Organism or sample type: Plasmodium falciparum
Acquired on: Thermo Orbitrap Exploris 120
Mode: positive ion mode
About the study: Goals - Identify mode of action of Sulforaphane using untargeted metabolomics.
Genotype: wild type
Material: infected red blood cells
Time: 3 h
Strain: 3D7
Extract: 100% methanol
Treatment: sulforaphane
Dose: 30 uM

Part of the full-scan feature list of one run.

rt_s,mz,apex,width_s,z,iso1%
459,276.144,4.0e5,16,-,-
459,477.225,3.6e5,12,-,-
459,246.145,2.7e5,25,-,-
460,999.687,4.9e5,58,-,-
460,566.428,2.6e5,11,-,-
460,277.062,9.9e5,51,-,-
460,625.237,3.2e5,47,-,-
460,491.184,2.8e5,16,-,-
460,1027.719,2.4e5,24,-,-
460,927.393,2.3e5,5,-,-
461,186.124,7.6e5,103,1,21
461,253.085,7.2e5,14,-,-
461,452.322,5.6e5,93,-,-
461,72.811,3.1e5,17,-,-
461,791.346,2.8e5,13,-,-
461,446.323,2.3e5,11,-,-
462,118.123,1.5e6,106,-,-
462,294.155,1.1e6,21,-,-
462,399.188,1.0e6,15,-,-
462,327.206,7.4e5,38,-,-
462,804.350,7.1e5,20,-,-
462,212.102,6.5e5,44,-,-
462,679.550,6.0e5,58,-,-
462,212.090,5.1e5,13,-,-
462,893.395,5.0e5,18,-,-
462,227.183,4.1e5,26,-,-
462,331.254,3.1e5,54,-,-
462,760.980,3.1e5,13,-,-
462,348.257,2.8e5,17,-,-
462,116.071,2.8e5,48,-,-
463,613.182,3.0e5,33,-,-
463,360.180,2.6e5,33,-,-
464,685.300,6.7e5,17,-,-
464,370.209,4.1e5,15,-,-
464,223.093,2.7e5,61,-,-
465,628.286,8.4e5,16,1,39
465,239.089,4.8e5,14,-,-
465,307.212,3.0e5,15,-,-
466,546.190,2.6e5,28,-,-
467,855.351,4.8e5,6,-,-
467,671.795,4.3e5,22,2,47
467,90.055,3.1e5,31,-,-
468,213.095,6.4e5,6,-,-
468,381.177,4.8e5,19,-,-
468,699.257,2.8e5,39,-,-
468,894.399,2.7e5,15,-,-
468,977.383,2.4e5,14,-,-
469,543.161,6.8e5,15,-,-
469,804.851,5.9e5,20,2,71
469,760.220,3.3e5,15,-,-
469,685.802,3.2e5,18,-,-
469,200.097,2.7e5,11,-,-
469,329.182,2.3e5,15,-,-
470,244.111,1.0e6,12,-,-
470,313.071,1.0e6,13,-,-
470,239.118,7.1e5,10,-,-
470,684.582,6.3e5,3,-,-
470,239.133,4.4e5,6,-,-
470,276.101,1.8e6,13,-,-
470,923.399,5.2e5,18,2,73
470,212.089,5.0e5,35,-,-
470,235.075,4.0e5,27,-,-
470,526.874,3.7e5,25,-,-
470,511.288,2.9e5,17,-,-
470,170.140,2.9e5,20,-,-
472,855.225,2.5e5,6,-,-
472,745.557,2.4e5,5,-,-
473,477.227,5.9e5,12,-,-
473,343.114,2.6e5,10,-,-
473,554.257,2.6e5,7,-,-
473,245.150,2.6e5,68,-,-
474,245.186,6.0e5,65,-,-
474,239.082,4.8e5,15,-,-
474,86.060,2.8e5,100,-,-
474,977.544,2.2e5,8,-,-
475,285.241,6.6e5,24,-,-
475,192.138,4.3e5,45,-,-
475,71.990,2.7e5,19,-,-
476,241.113,7.1e5,9,-,-
476,213.123,7.0e5,19,-,-
476,319.140,5.3e5,19,-,-
476,272.233,5.1e5,113,-,-
476,214.099,4.9e5,61,-,-
476,924.818,4.5e5,9,-,-
476,213.178,3.1e5,7,-,-
476,99.055,3.1e5,10,-,-
476,557.239,2.9e5,19,-,-
476,343.173,2.9e5,11,-,-
476,84.081,2.3e5,6,-,-
476,270.148,2.2e5,23,-,-
476,239.070,2.2e5,6,-,-
477,684.382,5.8e5,11,-,-
477,855.351,5.2e5,7,2,80
477,679.481,4.9e5,56,-,-
477,198.087,4.1e5,9,-,-
477,302.125,3.9e5,7,-,-
477,350.186,3.7e5,37,-,-
477,927.394,3.5e5,15,-,-
477,229.182,3.4e5,30,-,-
477,613.183,3.0e5,4,-,-
